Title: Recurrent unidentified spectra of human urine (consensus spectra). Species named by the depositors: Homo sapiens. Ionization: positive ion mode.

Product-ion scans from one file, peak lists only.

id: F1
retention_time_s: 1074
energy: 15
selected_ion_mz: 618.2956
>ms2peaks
- 203.110 (21)
- 220.137 (100)

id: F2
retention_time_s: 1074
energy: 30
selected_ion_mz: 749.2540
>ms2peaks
- 181.052 (5)
- 197.047 (7)
- 209.047 (22)
- 225.042 (3)
- 227.058 (99)
- 243.053 (4)
- 245.069 (37)
- 268.085 (4)
- 269.069 (2)
- 287.079 (20)
- 298.071 (3)
- 299.079 (8)
- 315.074 (7)
- 327.075 (4)
- 341.091 (3)
- 345.085 (2)
- 357.085 (13)
- 359.100 (8)
- 385.080 (19)
- 403.090 (100)

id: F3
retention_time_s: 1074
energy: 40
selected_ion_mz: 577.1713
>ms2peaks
- 311.096 (6)
- 312.056 (12)
- 323.095 (6)
- 329.106 (6)
- 330.066 (54)
- 341.106 (60)
- 342.067 (5)
- 359.117 (100)
- 360.077 (23)
- 360.120 (2)
- 361.085 (8)
- 369.102 (12)
- 377.127 (2)
- 382.133 (3)
- 387.112 (9)
- 429.122 (11)
- 441.123 (3)

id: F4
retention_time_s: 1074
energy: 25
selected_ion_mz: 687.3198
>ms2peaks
- 687.319 (100)

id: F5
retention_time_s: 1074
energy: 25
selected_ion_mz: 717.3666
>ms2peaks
- 717.367 (100)

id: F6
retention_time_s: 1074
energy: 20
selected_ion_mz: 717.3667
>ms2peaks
- 178.229 (1)
- 717.366 (100)

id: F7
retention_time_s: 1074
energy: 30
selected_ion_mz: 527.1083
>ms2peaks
- 114.065 (4)
- 291.044 (13)
- 309.054 (94)
- 310.057 (9)
- 327.028 (5)
- 327.065 (50)
- 328.031 (4)
- 328.068 (4)
- 332.071 (2)
- 337.049 (18)
- 351.065 (40)
- 352.068 (3)
- 355.060 (3)
- 362.070 (6)
- 363.065 (8)
- 365.044 (3)
- 379.060 (100)
- 380.063 (13)
- 387.065 (14)
- 391.059 (7)
- 397.070 (4)
- 407.055 (14)

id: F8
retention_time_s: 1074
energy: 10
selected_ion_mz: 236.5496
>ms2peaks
- 97.029 (4)
- 98.976 (3)
- 170.997 (8)
- 171.081 (100)
- 172.084 (11)
- 172.976 (18)
- 176.031 (3)
- 185.036 (14)
- 189.007 (5)
- 190.986 (29)
- 194.041 (15)
- 194.961 (9)
- 202.039 (3)
- 203.047 (3)
- 207.031 (8)
- 211.044 (3)
- 216.036 (37)
- 217.086 (13)
- 219.138 (3)
- 225.042 (83)
- 232.997 (31)
- 234.047 (48)

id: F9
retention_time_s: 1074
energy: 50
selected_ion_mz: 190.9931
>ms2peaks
- 56.965 (3)
- 64.950 (4)
- 79.054 (2)
- 80.945 (13)
- 91.054 (5)
- 98.956 (11)
- 105.070 (2)
- 116.966 (100)
- 117.070 (3)
- 139.982 (8)
- 141.998 (2)

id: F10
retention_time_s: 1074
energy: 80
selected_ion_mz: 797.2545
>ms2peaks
- 56.965 (75)
- 110.975 (3)
- 128.986 (6)
- 146.997 (7)
- 148.004 (3)
- 175.043 (4)
- 193.053 (7)
- 201.059 (5)
- 219.069 (7)
- 229.054 (18)
- 231.069 (19)
- 247.064 (100)
- 249.080 (7)
- 257.049 (6)
- 261.080 (3)
- 265.075 (25)
- 275.059 (38)
- 293.069 (15)

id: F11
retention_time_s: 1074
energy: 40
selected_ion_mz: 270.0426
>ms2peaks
- 84.960 (5)
- 115.054 (6)
- 152.062 (10)
- 165.055 (7)
- 169.065 (53)
- 170.073 (23)
- 171.081 (100)
- 191.000 (49)
- 193.006 (7)
- 202.897 (6)
- 209.012 (8)
- 217.016 (7)
- 218.995 (73)
- 221.011 (15)
- 227.001 (11)
- 237.006 (91)
- 242.995 (7)
- 244.003 (9)
- 245.011 (74)
- 247.016 (8)
- 247.028 (24)
- 263.022 (10)

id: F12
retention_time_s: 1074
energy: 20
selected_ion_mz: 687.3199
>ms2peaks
- 687.319 (100)

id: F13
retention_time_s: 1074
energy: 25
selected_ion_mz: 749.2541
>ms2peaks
- 197.048 (3)
- 209.048 (12)
- 227.058 (42)
- 245.069 (8)
- 287.079 (8)
- 298.072 (3)
- 299.079 (2)
- 315.074 (3)
- 357.085 (7)
- 385.080 (11)
- 403.091 (100)

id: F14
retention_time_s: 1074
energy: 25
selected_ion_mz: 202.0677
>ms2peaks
- 114.128 (2)
- 116.975 (55)
- 132.970 (100)
- 134.985 (5)
- 150.980 (20)
- 159.988 (3)
- 160.965 (45)
- 178.975 (14)
- 179.002 (5)
- 197.012 (5)

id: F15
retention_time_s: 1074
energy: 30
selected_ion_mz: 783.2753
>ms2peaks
- 261.080 (3)
- 279.091 (17)
- 297.101 (7)
- 303.091 (46)
- 317.070 (3)
- 319.086 (3)
- 321.101 (14)
- 333.102 (5)
- 335.080 (3)
- 337.096 (3)
- 377.091 (100)
- 385.117 (5)
- 389.091 (5)
- 403.128 (10)
- 419.102 (4)
- 437.113 (4)

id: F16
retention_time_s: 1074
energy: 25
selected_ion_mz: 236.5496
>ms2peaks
- 56.965 (3)
- 97.029 (3)
- 98.976 (19)
- 116.986 (19)
- 128.986 (2)
- 134.997 (7)
- 144.057 (3)
- 146.031 (2)
- 155.036 (3)
- 158.997 (3)
- 170.997 (5)
- 171.081 (100)
- 171.945 (5)
- 172.084 (11)
- 172.976 (9)
- 189.007 (5)
- 190.986 (17)
- 217.086 (3)

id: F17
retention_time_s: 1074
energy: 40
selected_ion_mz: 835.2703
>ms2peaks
- 177.128 (6)
- 233.085 (7)
- 235.101 (18)
- 239.059 (2)
- 252.075 (6)
- 253.111 (4)
- 261.080 (35)
- 270.085 (12)
- 275.095 (8)
- 279.091 (64)
- 282.085 (8)
- 293.106 (3)
- 297.101 (22)
- 302.107 (2)
- 303.091 (100)
- 317.070 (4)
- 319.086 (5)
- 321.101 (25)
- 377.091 (45)
- 447.185 (10)
- 465.195 (40)
- 483.206 (3)

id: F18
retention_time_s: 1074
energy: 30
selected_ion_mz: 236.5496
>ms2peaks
- 56.965 (4)
- 97.029 (3)
- 98.976 (24)
- 116.986 (23)
- 128.986 (3)
- 134.997 (8)
- 143.086 (2)
- 144.057 (3)
- 155.036 (2)
- 170.997 (4)
- 171.081 (100)
- 171.945 (5)
- 172.084 (11)
- 172.976 (5)
- 189.007 (4)
- 190.986 (10)
- 227.038 (2)

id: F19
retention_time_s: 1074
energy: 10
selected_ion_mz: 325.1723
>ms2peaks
- 126.090 (2)
- 136.074 (2)
- 164.069 (23)
- 182.080 (100)

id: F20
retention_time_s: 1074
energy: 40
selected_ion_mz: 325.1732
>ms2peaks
- 83.086 (5)
- 126.090 (3)
- 136.075 (34)
- 164.069 (100)
- 182.080 (5)

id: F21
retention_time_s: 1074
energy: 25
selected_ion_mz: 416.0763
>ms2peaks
- 89.058 (18)
- 173.960 (18)
- 185.960 (19)
- 185.996 (34)
- 187.004 (24)
- 222.033 (34)
- 224.048 (55)
- 240.043 (55)
- 240.104 (62)
- 241.051 (97)
- 241.986 (100)
- 242.059 (54)
- 247.961 (19)
- 252.007 (23)
- 259.062 (42)
- 282.054 (35)
- 283.062 (29)
- 295.062 (13)
- 300.064 (14)
- 301.073 (19)
- 311.055 (21)
- 326.008 (13)

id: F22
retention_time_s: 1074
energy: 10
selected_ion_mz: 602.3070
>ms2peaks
- 373.128 (2)
- 426.274 (5)
- 427.279 (1)
- 558.317 (2)
- 602.307 (100)

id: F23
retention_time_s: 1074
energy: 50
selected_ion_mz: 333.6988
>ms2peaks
- 56.964 (20)
- 58.041 (16)
- 59.049 (29)
- 73.028 (100)
- 84.959 (7)
- 87.044 (58)
- 89.059 (86)
- 103.039 (100)
- 103.075 (9)
- 133.086 (11)
- 175.006 (8)
- 178.017 (12)
- 180.033 (11)
- 191.015 (7)
- 193.017 (7)
- 207.033 (22)
- 225.043 (37)
- 235.999 (9)
- 251.023 (22)
- 254.009 (10)
- 269.033 (69)
- 287.044 (23)

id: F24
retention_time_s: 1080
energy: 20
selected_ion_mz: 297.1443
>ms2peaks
- 84.043 (9)
- 85.027 (5)
- 101.070 (5)
- 123.079 (86)
- 124.083 (4)
- 129.065 (17)
- 130.049 (60)
- 133.064 (5)
- 147.076 (13)
- 151.074 (100)
- 152.078 (5)
- 166.086 (4)
- 168.101 (29)
- 214.917 (18)
- 232.928 (97)
- 234.112 (10)
- 245.960 (4)
- 250.938 (60)
- 255.944 (7)
- 256.263 (7)
- 280.039 (4)
- 280.118 (6)

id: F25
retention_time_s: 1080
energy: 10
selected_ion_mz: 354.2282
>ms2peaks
- 73.902 (1)
- 82.870 (1)
- 96.960 (1)
- 107.049 (1)
- 174.201 (1)
- 192.939 (1)
- 209.903 (1)
- 258.997 (1)
- 295.153 (1)
- 313.017 (1)
- 313.097 (2)
- 313.906 (2)
- 331.029 (1)
- 331.087 (1)
- 331.108 (1)
- 331.144 (1)
- 331.916 (5)
- 354.228 (100)

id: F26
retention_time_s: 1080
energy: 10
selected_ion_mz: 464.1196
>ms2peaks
- 52.994 (3)
- 107.126 (3)
- 187.156 (3)
- 211.986 (3)
- 249.907 (4)
- 253.180 (4)
- 257.210 (3)
- 309.055 (3)
- 372.796 (3)
- 386.319 (3)
- 404.087 (100)
- 405.088 (9)
- 422.098 (3)
- 452.460 (3)
- 464.120 (56)

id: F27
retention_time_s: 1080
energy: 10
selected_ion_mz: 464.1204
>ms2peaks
- 73.974 (3)
- 250.216 (5)
- 276.882 (5)
- 404.088 (100)
- 405.087 (8)
- 422.100 (7)
- 441.296 (5)
- 464.121 (53)

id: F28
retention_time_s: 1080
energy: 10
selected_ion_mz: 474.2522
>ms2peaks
- 178.227 (3)
- 456.241 (100)

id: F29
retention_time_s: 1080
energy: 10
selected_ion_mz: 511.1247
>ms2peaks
- 161.859 (5)
- 268.743 (5)
- 317.071 (13)
- 332.237 (5)
- 334.204 (6)
- 335.149 (9)
- 368.205 (5)
- 391.070 (66)
- 418.684 (5)
- 433.081 (19)
- 451.091 (100)
- 470.064 (68)
- 495.730 (6)
- 497.426 (5)
- 509.479 (5)

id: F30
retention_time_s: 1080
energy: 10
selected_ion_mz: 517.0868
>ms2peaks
- 68.098 (1)
- 104.027 (1)
- 122.914 (1)
- 184.794 (1)
- 225.161 (2)
- 285.308 (2)
- 302.207 (2)
- 339.038 (5)
- 341.053 (26)
- 341.090 (2)
- 341.230 (1)
- 348.165 (1)
- 359.065 (3)
- 401.075 (3)
- 413.075 (3)
- 415.055 (2)
- 431.085 (2)
- 496.604 (1)
- 499.076 (2)
- 517.086 (100)

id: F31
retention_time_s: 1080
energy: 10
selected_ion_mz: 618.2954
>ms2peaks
- 203.111 (8)
- 204.087 (3)
- 220.137 (100)
- 252.144 (2)
- 294.300 (2)

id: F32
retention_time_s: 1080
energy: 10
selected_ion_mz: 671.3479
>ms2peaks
- 63.980 (2)
- 102.037 (3)
- 275.903 (3)
- 381.892 (2)
- 411.883 (2)
- 455.779 (3)
- 567.115 (3)
- 649.441 (3)
- 671.347 (100)

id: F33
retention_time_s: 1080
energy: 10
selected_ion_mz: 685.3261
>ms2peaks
- 51.062 (2)
- 64.903 (2)
- 104.896 (3)
- 133.008 (3)
- 202.138 (2)
- 205.028 (3)
- 215.861 (3)
- 255.125 (3)
- 323.110 (2)
- 331.897 (3)
- 346.089 (3)
- 360.742 (3)
- 380.403 (3)
- 463.798 (2)
- 534.125 (3)
- 628.953 (3)
- 685.325 (100)

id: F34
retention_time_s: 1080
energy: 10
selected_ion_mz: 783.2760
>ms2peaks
- 194.769 (3)
- 230.797 (3)
- 263.000 (3)
- 333.102 (3)
- 377.091 (11)
- 385.040 (8)
- 385.147 (5)
- 421.148 (13)
- 437.112 (100)
- 445.143 (3)
- 459.116 (3)
- 459.336 (3)
- 512.883 (3)
- 516.628 (3)
- 561.147 (3)
- 563.157 (3)
- 607.244 (58)
- 700.184 (2)

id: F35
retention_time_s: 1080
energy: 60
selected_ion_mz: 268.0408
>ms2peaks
- 51.940 (9)
- 56.965 (11)
- 80.049 (4)
- 84.960 (5)
- 91.054 (5)
- 92.058 (4)
- 97.011 (4)
- 98.956 (4)
- 105.070 (5)
- 116.966 (25)
- 125.006 (4)
- 136.062 (5)
- 139.982 (8)
- 141.998 (12)
- 158.988 (8)
- 177.998 (8)
- 180.014 (9)
- 188.896 (16)
- 196.008 (8)
- 198.024 (100)
- 206.906 (5)
- 223.019 (4)

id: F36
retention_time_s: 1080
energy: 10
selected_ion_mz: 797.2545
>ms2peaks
- 90.958 (3)
- 184.114 (3)
- 186.071 (3)
- 193.884 (3)
- 317.070 (7)
- 383.227 (3)
- 391.070 (22)
- 425.975 (3)
- 433.081 (5)
- 451.091 (100)
- 465.912 (3)
- 493.290 (2)
- 621.219 (8)
- 637.474 (3)
- 687.217 (3)
- 753.379 (3)
- 797.251 (9)

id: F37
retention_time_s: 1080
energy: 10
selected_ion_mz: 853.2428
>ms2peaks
- 178.227 (4)
- 227.101 (2)
- 279.053 (3)
- 280.828 (2)
- 432.522 (2)
- 437.076 (10)
- 455.086 (81)
- 499.179 (2)
- 500.182 (2)
- 501.179 (100)
- 502.179 (2)
- 677.212 (13)
- 748.269 (3)
- 791.605 (2)

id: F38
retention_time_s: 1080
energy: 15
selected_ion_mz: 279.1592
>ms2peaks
- 80.948 (5)
- 149.024 (100)
- 156.069 (3)
- 159.117 (8)
- 169.122 (4)
- 183.117 (4)
- 185.074 (6)
- 199.804 (3)
- 205.086 (5)
- 228.913 (8)
- 233.070 (23)
- 233.117 (3)
- 238.898 (7)
- 243.138 (10)
- 251.080 (5)
- 251.887 (3)
- 256.908 (31)
- 261.076 (4)
- 261.112 (9)
- 261.149 (13)
- 274.920 (5)
- 279.158 (56)

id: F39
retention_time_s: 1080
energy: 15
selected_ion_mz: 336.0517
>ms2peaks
- 128.845 (3)
- 149.023 (8)
- 160.076 (5)
- 169.183 (3)
- 182.166 (3)
- 186.843 (3)
- 213.053 (100)
- 236.990 (3)
- 249.032 (5)
- 271.975 (3)
- 293.738 (3)
- 295.028 (5)
- 308.046 (14)

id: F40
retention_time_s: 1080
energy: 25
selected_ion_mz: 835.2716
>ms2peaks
- 121.010 (3)
- 235.101 (5)
- 252.075 (3)
- 261.080 (21)
- 270.086 (11)
- 279.091 (32)
- 297.101 (12)
- 313.112 (4)
- 323.022 (3)
- 333.103 (3)
- 347.081 (8)
- 349.097 (9)
- 357.102 (9)
- 363.138 (3)
- 377.093 (4)
- 400.950 (3)
- 437.113 (8)
- 447.185 (6)
- 465.196 (77)
- 483.018 (3)
- 483.166 (4)
- 483.206 (100)

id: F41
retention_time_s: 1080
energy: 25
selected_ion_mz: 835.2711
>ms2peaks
- 117.021 (5)
- 245.115 (6)
- 261.081 (12)
- 267.098 (7)
- 279.091 (27)
- 281.187 (5)
- 286.237 (5)
- 287.983 (5)
- 297.102 (13)
- 303.091 (8)
- 349.096 (8)
- 354.007 (5)
- 357.103 (9)
- 377.091 (25)
- 437.113 (21)
- 465.196 (65)
- 483.206 (100)
- 502.904 (5)
- 563.855 (5)
- 566.273 (5)
- 614.816 (5)
- 629.482 (5)

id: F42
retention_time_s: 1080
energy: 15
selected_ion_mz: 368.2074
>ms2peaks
- 85.029 (1)
- 136.102 (1)
- 171.081 (1)
- 189.091 (2)
- 193.120 (11)
- 195.802 (1)
- 197.082 (1)
- 199.021 (1)
- 207.102 (1)
- 224.825 (1)
- 238.191 (1)
- 264.048 (1)
- 285.860 (1)
- 291.123 (1)
- 368.207 (100)

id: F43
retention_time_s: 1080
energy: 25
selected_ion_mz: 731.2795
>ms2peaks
- 61.888 (5)
- 66.957 (3)
- 79.965 (4)
- 132.859 (5)
- 186.124 (4)
- 227.826 (5)
- 260.298 (3)
- 311.905 (7)
- 325.095 (5)
- 383.949 (5)
- 385.116 (57)
- 403.127 (100)
- 455.809 (5)
- 459.121 (6)
- 471.117 (12)
- 483.391 (5)
- 507.033 (4)
- 554.391 (5)
- 555.247 (21)
- 566.532 (5)
- 612.397 (5)
- 623.341 (5)

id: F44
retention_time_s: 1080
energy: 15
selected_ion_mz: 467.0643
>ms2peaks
- 178.228 (7)
- 245.847 (4)
- 273.319 (4)
- 291.032 (21)
- 291.086 (6)
- 291.123 (16)
- 291.156 (16)
- 305.047 (8)
- 309.042 (6)
- 333.042 (100)
- 333.065 (5)
- 351.053 (15)
- 357.042 (18)
- 359.277 (4)
- 379.411 (4)
- 403.127 (5)
- 407.043 (6)
- 421.059 (5)
- 439.844 (4)
- 444.142 (16)
- 449.052 (23)
- 467.061 (9)

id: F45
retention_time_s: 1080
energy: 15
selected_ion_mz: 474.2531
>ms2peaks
- 61.040 (7)
- 95.933 (5)
- 157.982 (4)
- 191.106 (5)
- 192.110 (5)
- 286.088 (5)
- 294.829 (4)
- 297.168 (8)
- 298.108 (5)
- 298.171 (10)
- 299.201 (7)
- 317.211 (7)
- 378.125 (5)
- 395.133 (6)
- 396.137 (44)
- 399.669 (4)
- 414.055 (7)
- 433.080 (11)
- 442.411 (5)
- 450.415 (4)
- 456.241 (100)
- 471.720 (5)

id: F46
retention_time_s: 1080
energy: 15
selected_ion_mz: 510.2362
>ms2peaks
- 65.924 (4)
- 98.887 (4)
- 117.850 (4)
- 117.924 (4)
- 133.173 (5)
- 153.894 (4)
- 226.753 (4)
- 259.074 (4)
- 299.168 (8)
- 317.070 (5)
- 317.178 (23)
- 334.205 (100)
- 351.898 (4)
- 391.070 (6)
- 398.206 (4)
- 435.103 (5)
- 451.092 (5)
- 469.064 (37)
- 470.064 (8)
- 500.279 (4)
- 510.236 (79)

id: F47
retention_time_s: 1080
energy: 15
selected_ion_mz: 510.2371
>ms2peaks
- 71.097 (5)
- 81.982 (5)
- 88.971 (3)
- 150.936 (5)
- 169.080 (5)
- 222.064 (5)
- 308.738 (5)
- 317.179 (24)
- 334.204 (100)
- 335.043 (13)
- 365.997 (5)
- 391.070 (11)
- 393.739 (5)
- 451.057 (4)
- 451.091 (5)
- 469.064 (85)
- 470.063 (14)
- 486.758 (5)
- 496.084 (3)
- 510.237 (69)

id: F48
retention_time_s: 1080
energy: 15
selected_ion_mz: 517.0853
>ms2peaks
- 103.131 (2)
- 229.001 (3)
- 260.899 (2)
- 297.063 (2)
- 302.207 (2)
- 328.187 (2)
- 339.038 (20)
- 341.030 (3)
- 341.054 (100)
- 342.058 (3)
- 357.048 (4)
- 359.065 (7)
- 401.074 (5)
- 413.073 (5)
- 414.177 (2)
- 415.055 (3)
- 427.053 (3)
- 431.086 (7)
- 438.653 (2)
- 455.085 (3)
- 499.077 (3)
- 517.086 (59)

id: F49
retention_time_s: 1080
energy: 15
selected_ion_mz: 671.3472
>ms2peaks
- 57.939 (4)
- 81.019 (5)
- 94.099 (5)
- 205.899 (4)
- 211.001 (5)
- 291.100 (4)
- 321.217 (5)
- 465.385 (4)
- 633.490 (5)
- 671.346 (100)

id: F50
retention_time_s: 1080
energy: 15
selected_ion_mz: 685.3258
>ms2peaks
- 65.971 (1)
- 121.077 (1)
- 211.165 (1)
- 218.827 (1)
- 354.035 (1)
- 369.964 (2)
- 388.699 (1)
- 399.712 (1)
- 475.714 (2)
- 546.607 (1)
- 550.706 (2)
- 553.115 (1)
- 556.760 (1)
- 623.048 (1)
- 685.325 (100)

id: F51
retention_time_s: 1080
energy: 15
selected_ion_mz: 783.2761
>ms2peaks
- 333.102 (8)
- 377.091 (38)
- 385.041 (5)
- 403.091 (3)
- 403.128 (4)
- 419.101 (11)
- 421.146 (6)
- 437.113 (100)
- 459.118 (3)
- 519.141 (2)
- 561.152 (2)
- 589.236 (2)
- 607.244 (24)

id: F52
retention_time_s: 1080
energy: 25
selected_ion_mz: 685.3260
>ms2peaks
- 55.076 (2)
- 87.997 (1)
- 101.964 (1)
- 112.031 (2)
- 112.893 (2)
- 143.031 (2)
- 247.934 (2)
- 263.920 (1)
- 423.837 (2)
- 436.439 (2)
- 437.754 (2)
- 512.716 (2)
- 627.318 (2)
- 685.325 (100)

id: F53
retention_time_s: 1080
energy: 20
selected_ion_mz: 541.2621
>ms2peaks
- 540.270 (1)
- 541.262 (100)

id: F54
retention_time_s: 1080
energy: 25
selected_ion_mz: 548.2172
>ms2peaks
- 167.811 (2)
- 178.226 (8)
- 223.075 (2)
- 233.154 (100)
- 244.133 (2)
- 249.997 (2)
- 251.165 (5)
- 346.788 (2)
- 409.185 (9)
- 427.198 (12)
- 442.725 (2)
- 443.143 (3)
- 507.027 (2)
- 521.741 (2)
- 548.217 (16)

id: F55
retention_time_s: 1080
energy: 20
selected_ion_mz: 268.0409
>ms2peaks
- 62.966 (3)
- 100.076 (3)
- 136.062 (5)
- 164.107 (6)
- 178.226 (7)
- 186.983 (3)
- 188.107 (3)
- 197.026 (3)
- 198.024 (7)
- 222.035 (4)
- 223.019 (4)
- 226.019 (25)
- 226.875 (3)
- 227.898 (2)
- 240.046 (100)
- 244.885 (15)
- 245.048 (3)
- 246.970 (3)
- 250.144 (3)
- 252.909 (3)
- 262.896 (2)
- 268.041 (8)

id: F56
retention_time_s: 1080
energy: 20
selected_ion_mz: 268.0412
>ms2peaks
- 66.048 (3)
- 92.071 (3)
- 100.076 (3)
- 123.027 (3)
- 125.006 (4)
- 136.062 (4)
- 164.107 (6)
- 172.812 (3)
- 186.983 (3)
- 198.024 (7)
- 216.891 (6)
- 223.020 (6)
- 226.019 (18)
- 226.875 (6)
- 227.057 (3)
- 234.900 (4)
- 240.046 (100)
- 244.886 (24)
- 245.048 (5)
- 245.069 (10)
- 252.910 (7)
- 268.040 (4)

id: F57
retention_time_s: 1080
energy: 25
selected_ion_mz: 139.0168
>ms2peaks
- 56.965 (100)
- 94.065 (2)
- 97.991 (6)
- 98.071 (3)
- 98.984 (5)
- 111.055 (2)
- 116.971 (2)
- 122.059 (7)

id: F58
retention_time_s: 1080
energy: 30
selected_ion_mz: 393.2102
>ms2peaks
- 393.210 (100)

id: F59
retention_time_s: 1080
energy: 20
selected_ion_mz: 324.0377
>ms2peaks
- 119.104 (4)
- 122.987 (3)
- 156.819 (4)
- 237.007 (7)
- 239.022 (70)
- 246.123 (3)
- 255.017 (9)
- 257.032 (33)
- 259.842 (13)
- 265.040 (5)
- 277.854 (22)
- 278.100 (39)
- 278.852 (9)
- 283.012 (100)
- 283.050 (13)
- 285.165 (2)
- 301.022 (61)
- 301.075 (8)
- 302.020 (6)
- 302.292 (4)
- 319.033 (11)
- 324.040 (9)

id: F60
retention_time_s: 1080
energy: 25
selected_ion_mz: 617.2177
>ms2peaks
- 159.029 (2)
- 159.116 (16)
- 205.122 (42)
- 206.125 (4)
- 210.054 (8)
- 219.059 (20)
- 224.095 (17)
- 228.064 (9)
- 233.101 (100)
- 242.106 (55)
- 298.070 (3)
- 303.106 (5)
- 312.112 (68)
- 321.117 (83)
- 357.101 (6)
- 363.143 (3)
- 377.091 (6)
- 400.128 (22)
- 419.101 (5)
- 437.112 (11)
- 465.195 (3)
- 483.206 (4)

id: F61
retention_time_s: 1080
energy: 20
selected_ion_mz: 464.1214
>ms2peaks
- 142.156 (6)
- 147.820 (5)
- 178.225 (8)
- 202.864 (3)
- 234.870 (5)
- 246.066 (7)
- 287.055 (9)
- 288.058 (21)
- 288.077 (14)
- 329.865 (5)
- 344.068 (5)
- 358.081 (5)
- 360.101 (5)
- 380.789 (5)
- 386.077 (7)
- 391.734 (5)
- 404.088 (100)
- 424.296 (6)

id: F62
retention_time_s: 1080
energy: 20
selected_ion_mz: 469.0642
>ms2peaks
- 93.090 (4)
- 187.982 (4)
- 248.034 (4)
- 249.042 (25)
- 267.052 (16)
- 277.037 (7)
- 291.366 (5)
- 293.032 (12)
- 293.103 (5)
- 293.135 (11)
- 293.173 (42)
- 307.047 (19)
- 311.042 (6)
- 325.058 (6)
- 335.043 (100)
- 336.050 (10)
- 353.052 (18)
- 359.043 (24)
- 377.053 (18)
- 423.061 (6)
- 451.056 (6)
- 469.064 (16)

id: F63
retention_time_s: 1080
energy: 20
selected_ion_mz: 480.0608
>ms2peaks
- 68.981 (3)
- 119.087 (3)
- 169.219 (3)
- 183.237 (3)
- 265.036 (3)
- 304.156 (3)
- 318.031 (3)
- 341.069 (3)
- 359.080 (100)
- 364.036 (15)
- 376.038 (4)
- 402.833 (3)
- 402.925 (2)
- 404.032 (4)
- 421.064 (10)
- 422.042 (3)
- 437.985 (3)
- 439.038 (50)
- 439.074 (9)
- 457.047 (21)
